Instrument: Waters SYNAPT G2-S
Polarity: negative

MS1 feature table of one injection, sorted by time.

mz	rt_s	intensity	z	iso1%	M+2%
572.480	753	3.9e3	1	39	36
483.310	753	2.0e3	1	32	-
396.348	754	2.8e3	-	-	-
699.421	754	1.3e3	1	50	-
568.494	755	1.7e3	1	32	-
415.342	756	3.9e3	1	26	-
791.533	757	4.3e3	1	51	17
469.331	758	2.6e3	1	30	-
455.375	758	9.9e2	-	-	-
371.316	760	2.5e3	1	24	-
531.368	760	1.4e3	-	-	-
561.279	761	1.5e3	1	52	-
281.285	763	6.8e3	-	-	-
762.571	763	2.9e3	1	42	23
716.568	763	2.7e3	1	45	-
792.549	763	2.6e3	1	42	-
779.567	763	1.7e3	-	-	-
427.214	763	1.4e3	-	-	-
409.310	763	1.4e3	-	-	-
493.352	763	1.4e3	-	-	-
762.507	763	1.0e3	-	-	-
887.560	763	9.8e2	-	-	-
116.929	764	9.2e3	-	-	-
790.537	764	6.2e3	-	-	-
752.552	764	5.5e3	1	37	-
780.588	764	3.9e3	1	46	22
502.290	764	3.8e3	1	22	-
661.438	764	3.3e3	-	-	-
662.475	764	2.2e3	1	39	-
835.529	764	2.1e3	-	-	-
728.555	764	1.9e3	-	-	-
777.561	764	1.9e3	-	-	-
794.569	764	1.8e3	1	57	27
816.654	764	1.7e3	1	59	-
399.348	764	1.7e3	-	-	-
765.520	764	1.6e3	-	-	-
575.294	764	1.6e3	1	39	-
725.529	764	1.5e3	-	-	-
865.499	764	1.5e3	1	64	-
844.685	764	1.5e3	1	66	-
369.337	764	1.4e3	1	28	-
694.480	764	1.3e3	1	41	25
769.556	764	1.3e3	1	76	-
381.194	764	1.3e3	-	-	-
738.506	764	1.1e3	-	-	-
720.495	764	1.1e3	1	61	-
806.603	764	1.1e3	1	50	-
355.320	764	1.1e3	-	-	-
341.270	764	1.0e3	-	-	-
117.929	764	9.5e2	-	-	-
701.529	765	3.1e3	1	50	-
714.506	765	2.6e3	1	44	-
727.546	765	2.1e3	-	-	-
610.541	765	2.1e3	1	40	20
740.522	765	2.1e3	1	49	-
730.574	765	1.9e3	1	41	-
773.531	765	1.7e3	-	-	-
804.587	765	1.7e3	-	-	-
427.379	765	1.6e3	1	32	-
736.523	765	1.2e3	1	41	-
527.297	765	1.2e3	-	-	-
499.265	765	1.1e3	-	-	-
745.501	765	1.0e3	-	-	-
383.353	766	6.7e3	1	27	-
625.479	766	2.3e3	1	48	-
819.517	766	1.1e3	1	53	61
887.551	766	1.0e3	-	-	-
497.326	767	3.4e3	1	40	16
347.186	767	1.8e3	-	-	-
655.394	767	9.5e2	-	-	-
699.421	768	2.5e3	1	49	-
443.247	769	2.7e3	-	-	-
683.426	772	2.0e3	-	-	-
461.364	773	9.8e2	-	-	-
399.347	777	4.3e3	1	22	-
255.233	777	2.1e3	-	-	-
311.295	777	1.6e3	-	-	-
225.149	777	9.5e2	-	-	-
409.368	778	3.6e3	1	36	-
427.378	779	3.7e3	1	28	-
337.347	781	4.8e3	1	21	-
644.489	781	4.4e3	-	-	-
365.342	781	3.8e3	1	26	-
403.357	781	2.2e3	1	24	-
459.347	781	1.1e3	-	-	-
792.549	783	1.3e3	-	-	-
339.326	784	6.9e3	1	19	-
439.252	784	1.2e3	-	-	-
846.433	784	1.1e3	-	-	-
625.478	785	3.9e3	1	33	9
681.410	785	3.1e3	1	27	-
565.388	785	2.3e3	1	41	-
662.441	785	1.5e3	1	32	-
437.363	787	2.9e3	1	39	-
633.435	787	2.0e3	1	43	-
385.331	787	1.7e3	1	34	-
367.321	788	4.6e3	1	25	-
524.431	788	9.7e2	-	-	-
341.306	789	5.9e3	1	25	-
746.510	791	7.0e3	-	-	-
297.279	791	1.6e3	-	-	-
355.321	791	1.1e3	-	-	-
393.336	792	1.1e3	-	-	-
337.311	792	1.0e3	-	-	-
381.300	793	1.1e3	-	-	-
395.316	796	1.2e3	-	-	-
597.388	796	1.2e3	1	37	-
711.419	797	1.3e3	1	46	-
327.290	799	6.7e3	1	23	-
511.272	799	2.5e3	1	43	-
309.280	799	2.5e3	1	25	-
469.226	799	1.1e3	-	-	-
369.337	800	7.9e3	1	26	-
135.971	800	3.8e3	-	-	-
351.326	800	3.0e3	1	18	-
772.525	800	2.4e3	-	-	-
614.478	801	2.2e3	-	-	-
421.331	802	6.0e3	-	-	-
142.924	802	5.5e3	-	-	-
722.510	802	2.9e3	-	-	-
723.512	802	2.3e3	-	-	-
97.934	802	2.2e3	-	-	-
764.521	802	2.0e3	-	-	-
139.929	802	1.9e3	-	-	-
143.922	802	1.3e3	-	-	-
502.281	802	1.3e3	-	-	-
747.514	803	8.3e3	-	-	-
323.190	803	4.5e3	-	-	-
625.478	803	3.5e3	-	-	-
821.561	803	2.9e3	-	-	-
773.530	803	2.4e3	-	-	-
738.506	803	1.7e3	1	43	-
907.681	803	1.4e3	-	-	-
771.512	803	1.1e3	-	-	-
784.508	803	1.1e3	-	-	-
808.508	803	1.1e3	-	-	-
749.507	803	9.4e2	-	-	-
465.303	804	9.4e3	1	28	-
381.230	804	8.0e3	-	-	-
850.465	804	7.8e3	1	53	-
846.435	804	7.6e3	-	-	-
351.220	804	6.8e3	-	-	-
325.184	804	4.7e3	-	-	-
473.282	804	4.6e3	1	29	-
477.303	804	4.6e3	-	-	-
890.461	804	4.5e3	1	58	-
822.436	804	4.2e3	1	65	43
463.287	804	4.1e3	1	14	-
800.451	804	4.0e3	1	52	-
842.461	804	3.8e3	1	35	-
866.458	804	3.7e3	1	48	-
874.465	804	3.4e3	1	76	-
723.495	804	3.2e3	1	44	-
865.499	804	3.2e3	1	51	-
872.452	804	3.2e3	-	-	-
898.489	804	2.6e3	1	57	-
864.445	804	2.6e3	1	67	-
474.361	804	2.5e3	-	-	-
725.403	804	2.4e3	-	-	-
467.317	804	2.4e3	-	-	-
838.431	804	2.3e3	1	58	-
904.518	804	2.3e3	-	-	-
493.335	804	2.3e3	-	-	-
882.520	804	2.1e3	-	-	-
100.934	804	2.1e3	-	-	-
826.465	804	2.1e3	1	60	-
367.215	804	1.9e3	-	-	-
844.475	804	1.9e3	-	-	-
814.430	804	1.7e3	1	53	-
816.444	804	1.7e3	-	-	-
880.512	804	1.6e3	-	-	-
848.524	804	1.5e3	1	40	-
840.444	804	1.5e3	-	-	-
830.507	804	1.5e3	-	-	-
819.518	804	1.4e3	-	-	-
786.522	804	1.4e3	-	-	-
745.502	804	1.1e3	-	-	-
762.508	804	1.0e3	1	52	-
199.851	805	9.3e3	-	-	-
624.202	805	8.0e3	1	43	-
275.168	805	7.6e3	1	15	-
99.926	805	7.3e3	-	-	-
117.929	805	6.9e3	-	-	-
957.439	805	4.5e3	-	-	-
626.214	805	4.1e3	1	34	-
794.543	805	3.3e3	1	28	43
598.186	805	3.2e3	1	48	-
628.232	805	2.8e3	-	-	-
135.895	805	2.7e3	-	-	-
114.934	805	2.2e3	-	-	-
118.927	805	1.9e3	-	-	-
792.536	805	1.9e3	-	-	-
770.566	805	1.5e3	-	-	-
419.255	805	1.3e3	-	-	-
944.609	805	1.2e3	1	70	-
818.534	805	1.2e3	-	-	-
968.471	805	1.1e3	-	-	-
576.202	806	5.2e3	1	44	-
931.517	806	2.1e3	1	58	-
949.524	806	2.1e3	-	-	-
856.505	806	1.9e3	-	-	-
455.241	806	1.6e3	-	-	-
871.531	806	1.5e3	-	-	-
831.495	806	1.5e3	-	-	-
933.527	806	1.3e3	-	-	-
1026.469	806	1.1e3	-	-	-
819.508	806	9.7e2	-	-	-
899.565	806	9.7e2	1	50	-
859.529	807	9.3e3	1	45	-
833.515	807	9.2e3	-	-	-
857.515	807	9.2e3	1	53	-
861.545	807	9.0e3	1	49	13
883.530	807	9.0e3	1	40	-
528.308	807	8.6e3	1	27	12
526.291	807	8.5e3	1	21	-
802.558	807	7.9e3	1	47	-
744.551	807	6.3e3	1	42	14
498.261	807	6.2e3	1	30	-
303.232	807	5.3e3	1	21	-
826.557	807	5.1e3	1	59	-
281.248	807	4.7e3	1	19	-
880.662	807	4.6e3	1	50	46
909.545	807	4.2e3	1	56	-
881.515	807	3.7e3	-	-	-
828.571	807	3.3e3	1	51	-
911.558	807	2.7e3	1	57	19
588.329	807	2.6e3	1	35	-
640.193	807	2.5e3	1	44	-
850.557	807	2.5e3	1	54	-
566.344	807	2.4e3	-	-	-
564.329	807	2.2e3	1	38	-
450.261	807	1.9e3	1	27	-
792.548	807	1.9e3	-	-	-
279.232	807	1.8e3	-	-	-
618.210	807	1.7e3	-	-	-
194.906	807	1.7e3	-	-	-
504.307	807	1.6e3	1	25	-
901.541	807	1.6e3	1	67	-
506.323	807	1.6e3	1	37	-
951.536	807	1.3e3	-	-	-
800.543	807	1.3e3	1	48	-
824.543	807	1.2e3	1	59	-
848.536	807	1.2e3	-	-	-
327.233	807	1.2e3	-	-	-
558.235	807	1.2e3	-	-	-
953.534	808	5.0e3	1	56	23
546.280	808	4.9e3	1	23	-
830.588	808	4.8e3	1	55	-
778.557	808	3.4e3	1	40	-
832.601	808	2.5e3	1	41	-
775.593	808	2.1e3	-	-	-
854.585	808	2.0e3	1	43	-
452.277	808	1.9e3	1	23	-
852.572	808	1.9e3	1	40	-
592.264	808	1.9e3	1	36	-
832.508	808	1.3e3	-	-	-
857.671	808	1.3e3	1	45	-
803.628	808	9.5e2	1	52	-
568.264	809	7.7e3	1	28	11
844.685	809	7.5e3	1	57	24
890.690	809	4.2e3	1	56	-
816.655	809	2.4e3	1	55	-
636.253	809	2.0e3	-	-	-
776.594	809	1.7e3	-	-	-
831.664	809	1.7e3	1	50	-
830.668	809	1.7e3	-	-	-
544.264	809	1.6e3	1	25	-
747.562	809	1.4e3	1	43	-
715.573	809	1.3e3	1	42	-
799.666	809	1.1e3	1	45	-
862.660	809	1.1e3	1	60	-
718.532	809	1.0e3	1	54	-
859.688	811	2.7e3	1	47	14
607.420	811	1.5e3	1	38	-
594.279	811	9.4e2	-	-	-
296.616	812	7.6e3	2	35	-
614.268	812	9.8e2	1	33	-
295.608	813	1.4e3	2	37	-
704.238	813	1.2e3	-	-	-
206.898	814	1.6e3	-	-	-
616.222	814	1.1e3	1	39	-
274.885	817	2.4e3	-	-	-
410.859	818	9.6e2	-	-	-
342.872	820	1.5e3	-	-	-
724.870	824	8.5e3	1	16	-
792.856	824	7.6e3	1	15	-
860.844	824	6.7e3	-	-	-
928.831	824	5.0e3	1	15	16
996.818	824	4.9e3	-	-	-
876.818	824	3.8e3	-	-	-
672.857	824	3.8e3	1	13	12
740.843	824	3.7e3	1	17	-
808.831	824	3.6e3	-	-	-
1012.791	824	3.2e3	-	-	-
944.804	824	3.0e3	-	-	-
1064.805	824	3.0e3	-	-	-
1080.778	824	2.8e3	-	-	-
936.816	824	2.7e3	-	-	-
902.822	824	2.6e3	-	-	-
970.812	824	2.2e3	-	-	-
894.837	824	2.1e3	-	-	-
1148.765	824	1.9e3	-	-	-
1038.796	824	1.9e3	-	-	-
514.892	824	1.8e3	1	10	-
582.880	824	1.8e3	1	9	-
868.830	824	1.6e3	-	-	-
826.850	824	1.4e3	-	-	-
1132.792	824	1.4e3	-	-	-
834.838	824	1.3e3	-	-	-
910.811	824	1.2e3	-	-	-
650.866	824	1.1e3	-	-	-
978.798	824	1.0e3	-	-	-
604.869	825	4.4e3	1	13	11
536.882	825	3.8e3	-	-	-
468.896	825	3.3e3	1	6	-
400.908	825	2.1e3	-	-	-
332.921	825	1.3e3	-	-	-
688.829	825	1.0e3	-	-	-
756.818	825	9.6e2	-	-	-
1028.768	825	9.6e2	-	-	-
892.787	825	9.4e2	-	-	-
378.918	826	3.9e3	1	9	-
310.930	826	2.6e3	-	-	-
446.904	826	1.9e3	-	-	-
242.943	832	4.5e3	-	-	-
450.882	836	1.0e3	-	-	-
396.891	839	9.7e2	-	-	-
328.903	840	1.8e3	-	-	-
340.859	841	4.1e3	-	-	-
158.979	841	2.1e3	-	-	-
276.881	841	1.9e3	-	-	-
326.863	841	1.7e3	-	-	-
390.873	841	1.6e3	-	-	-
278.896	841	1.5e3	-	-	-
102.933	841	1.5e3	-	-	-
470.816	841	1.3e3	-	-	-
472.813	841	1.2e3	-	-	-
270.870	841	1.2e3	-	-	-
222.869	841	1.1e3	-	-	-
484.772	841	1.0e3	-	-	-
542.780	841	9.3e2	-	-	-
322.887	842	6.6e3	1	13	40
344.835	842	3.1e3	-	-	-
342.855	842	2.7e3	-	-	-
192.929	842	2.5e3	-	-	-
288.936	842	2.5e3	1	23	20
346.832	842	2.4e3	-	-	-
232.891	842	2.3e3	-	-	-
319.889	842	1.9e3	-	-	-
250.864	842	1.8e3	-	-	-
538.804	842	1.7e3	-	-	-
312.863	842	1.4e3	-	-	-
146.924	842	1.4e3	-	-	-
452.844	842	1.4e3	-	-	-
540.800	842	1.4e3	-	-	-
458.861	842	1.4e3	-	-	-
520.832	842	1.3e3	-	-	-
189.932	842	1.3e3	-	-	-
194.925	842	1.2e3	-	-	-
234.887	842	1.1e3	-	-	-
254.842	842	1.0e3	-	-	-
190.928	843	1.8e3	-	-	-
130.966	844	7.0e3	1	3	-
146.961	844	2.8e3	-	-	-
320.886	844	2.3e3	-	-	-
434.871	844	1.6e3	-	-	-
372.901	844	1.4e3	-	-	-
502.858	844	1.0e3	-	-	-
440.889	845	2.4e3	-	-	-
310.931	845	2.3e3	-	-	-
508.876	845	1.2e3	-	-	-
444.865	845	1.1e3	-	-	-
308.891	845	1.0e3	-	-	-
512.853	845	9.6e2	-	-	-
224.939	847	1.1e3	-	-	-
446.905	847	1.0e3	-	-	-
378.917	849	2.2e3	-	-	-
180.973	854	1.7e3	-	-	-
339.867	854	1.1e3	-	-	-
316.948	855	2.0e3	-	-	-
248.960	856	3.3e3	1	6	-
384.935	860	1.1e3	-	-	-
476.775	869	9.9e2	-	-	-
320.886	871	1.4e3	-	-	-
344.812	872	9.7e2	-	-	-
262.858	873	1.3e3	-	-	-
